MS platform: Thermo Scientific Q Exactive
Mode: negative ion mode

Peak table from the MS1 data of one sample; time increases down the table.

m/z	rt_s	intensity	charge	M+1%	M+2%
319.076	627	7.1e4	-	-	-
281.988	627	4.3e4	-	-	-
230.046	628	4.3e5	-	-	-
388.036	628	6.0e4	-	-	-
395.062	628	4.7e4	-	-	-
222.011	630	2.6e5	-	-	-
264.022	630	2.3e5	1	9	-
239.978	630	7.0e4	-	-	-
353.052	630	5.7e4	-	-	-
464.021	630	5.0e4	-	-	-
372.058	631	5.1e4	-	-	-
207.999	633	4.6e4	-	-	-
332.144	635	2.8e5	1	11	-
346.025	635	8.1e4	-	-	-
233.021	637	1.1e5	-	-	-
278.000	637	9.4e4	-	-	-
181.009	637	6.6e4	-	-	-
329.994	637	4.3e4	-	-	-
250.981	637	4.2e4	-	-	-
194.905	638	1.9e5	-	-	-
135.894	638	9.2e4	-	-	-
132.900	638	4.2e4	-	-	-
136.891	640	2.7e5	-	-	-
130.040	641	1.4e5	-	-	-
141.070	646	8.1e4	-	-	-
74.024	647	5.0e4	-	-	-
140.963	654	9.2e4	-	-	-
200.934	656	4.6e4	-	-	-
381.009	656	4.4e4	-	-	-
143.991	657	8.3e4	-	-	-
252.969	657	5.6e4	-	-	-
256.995	659	2.0e5	1	8	-
240.964	659	7.2e4	-	-	-
127.001	659	5.9e4	-	-	-
223.020	659	5.0e4	-	-	-
177.967	659	4.5e4	-	-	-
290.971	659	4.3e4	-	-	-
219.977	660	5.9e4	-	-	-
143.021	663	6.5e4	-	-	-
216.900	666	2.1e5	-	-	-
217.103	666	1.6e5	-	-	-
141.069	666	9.0e4	-	-	-
201.116	666	4.9e4	-	-	-
123.945	666	4.8e4	-	-	-
180.143	669	4.2e5	1	9	-
580.160	669	1.0e5	1	31	-
314.011	669	6.0e4	-	-	-
481.090	669	4.8e4	-	-	-
435.063	669	4.5e4	-	-	-
383.122	670	3.8e5	1	20	-
119.050	670	3.1e5	1	9	-
93.034	670	2.6e5	-	-	-
238.025	670	1.6e5	-	-	-
276.054	670	1.4e5	-	-	-
399.087	670	8.8e4	-	-	-
443.130	670	6.1e4	1	38	-
122.024	670	5.9e4	-	-	-
541.110	670	5.8e4	-	-	-
163.040	672	4.4e5	1	10	-
322.078	672	2.4e5	1	9	14
265.044	672	2.2e5	1	10	-
459.108	672	1.6e5	1	21	-
361.140	672	1.5e5	1	21	-
216.043	672	7.6e4	-	-	-
405.104	672	6.2e4	-	-	-
284.051	672	4.8e4	-	-	-
278.034	673	3.0e5	1	13	-
181.063	673	1.4e5	-	-	-
496.044	673	8.8e4	-	-	-
278.043	673	4.6e4	-	-	-
156.990	675	3.6e5	-	-	-
236.024	676	1.3e5	1	15	-
193.910	676	5.4e4	-	-	-
248.973	676	5.3e4	-	-	-
125.945	676	4.4e4	-	-	-
124.984	677	6.4e4	-	-	-
94.972	677	4.2e4	-	-	-
420.058	679	1.2e5	1	18	-
360.037	679	8.8e4	-	-	-
436.023	679	4.9e4	-	-	-
213.015	679	4.6e4	-	-	-
157.035	679	4.3e4	-	-	-
216.901	680	2.4e5	-	-	-
180.142	680	1.6e5	-	-	-
283.028	680	1.2e5	-	-	-
202.987	680	1.2e5	-	-	-
140.964	680	1.0e5	-	-	-
200.935	680	7.1e4	-	-	-
123.858	680	5.9e4	-	-	-
480.066	680	4.7e4	-	-	-
220.995	682	4.7e5	1	7	-
115.003	682	6.7e4	-	-	-
299.006	683	3.6e5	-	-	-
359.014	683	2.8e5	1	11	12
332.981	683	9.9e4	-	-	-
264.946	683	4.9e4	-	-	-
236.992	685	1.8e5	-	-	-
158.939	685	1.7e5	-	-	-
234.975	685	1.2e5	-	-	-
183.004	685	9.2e4	-	-	-
314.945	685	7.7e4	-	-	-
456.995	685	6.4e4	-	-	-
317.004	685	4.5e4	-	-	-
125.944	685	4.3e4	-	-	-
236.971	685	4.2e4	-	-	-
141.070	686	1.1e5	-	-	-
201.116	686	7.4e4	-	-	-
432.049	686	4.8e4	-	-	-
215.128	687	6.8e4	-	-	-
144.066	687	6.1e4	-	-	-
178.985	687	5.4e4	-	-	-
254.170	689	3.6e5	-	-	-
90.971	689	2.5e5	-	-	-
116.035	689	2.4e5	-	-	-
146.045	689	1.9e5	-	-	-
134.061	689	9.9e4	-	-	-
281.039	689	7.0e4	-	-	-
223.024	689	6.8e4	-	-	-
380.163	689	6.2e4	-	-	-
297.937	689	5.6e4	-	-	-
152.071	689	4.3e4	-	-	-
210.015	689	4.1e4	-	-	-
259.057	690	4.7e5	-	-	-
199.055	690	2.9e5	1	18	-
126.019	690	2.6e5	-	-	-
221.951	690	2.0e5	-	-	-
141.030	690	1.8e5	-	-	-
92.975	690	1.4e5	-	-	-
108.021	690	1.4e5	-	-	-
116.057	690	1.2e5	-	-	-
263.016	690	1.1e5	-	-	-
360.152	690	1.1e5	-	-	-
201.113	690	1.1e5	-	-	-
132.030	690	1.0e5	-	-	-
221.066	690	9.2e4	-	-	-
112.937	690	8.8e4	-	-	-
182.057	690	7.8e4	-	-	-
99.008	690	7.7e4	-	-	-
126.003	690	7.3e4	-	-	-
336.134	690	7.1e4	-	-	-
109.029	690	6.9e4	-	-	-
94.030	690	6.8e4	-	-	-
156.121	690	6.6e4	-	-	-
432.083	690	5.6e4	-	-	-
82.029	690	5.6e4	-	-	-
395.113	690	5.5e4	-	-	-
112.104	690	5.4e4	-	-	-
157.025	690	5.3e4	-	-	-
77.015	690	5.0e4	-	-	-
185.081	690	4.4e4	-	-	-
199.097	690	4.2e4	-	-	-
501.215	690	4.2e4	-	-	-
232.050	692	3.5e5	-	-	-
258.083	692	3.4e5	1	11	17
420.104	692	3.3e5	1	21	-
190.039	692	2.5e5	-	-	-
215.837	692	2.3e5	-	-	-
202.048	692	2.0e5	-	-	-
222.015	692	2.0e5	-	-	-
334.136	692	1.9e5	-	-	-
103.003	692	1.7e5	-	-	-
232.038	692	1.6e5	-	-	-
216.830	692	1.1e5	-	-	-
108.029	692	9.5e4	-	-	-
208.984	692	8.8e4	-	-	-
398.123	692	8.3e4	-	-	-
148.040	692	8.1e4	-	-	-
183.974	692	7.5e4	-	-	-
247.989	692	7.0e4	-	-	-
234.035	692	6.7e4	-	-	-
136.007	692	5.9e4	-	-	-
105.019	692	5.2e4	-	-	-
157.050	692	4.4e4	-	-	-
213.059	692	4.4e4	-	-	-
129.019	692	4.2e4	-	-	-
212.834	693	4.6e5	-	-	-
210.999	693	2.1e5	-	-	-
117.115	693	2.0e5	-	-	-
281.107	693	2.0e5	-	-	-
393.085	693	1.9e5	-	-	-
99.926	693	1.7e5	-	-	-
238.025	693	1.5e5	-	-	-
313.119	693	1.4e5	-	-	-
166.983	693	1.3e5	-	-	-
217.835	693	1.3e5	-	-	-
315.141	693	1.2e5	-	-	-
132.900	693	1.1e5	-	-	-
157.087	693	1.1e5	-	-	-
319.127	693	9.7e4	-	-	-
225.795	693	9.5e4	-	-	-
349.091	693	8.1e4	-	-	-
534.150	693	7.6e4	-	-	-
354.085	693	6.6e4	-	-	-
425.123	693	6.6e4	-	-	-
298.022	693	6.4e4	-	-	-
335.092	693	6.0e4	-	-	-
208.005	693	6.0e4	-	-	-
170.082	693	5.7e4	-	-	-
344.072	693	5.5e4	-	-	-
395.082	693	5.4e4	-	-	-
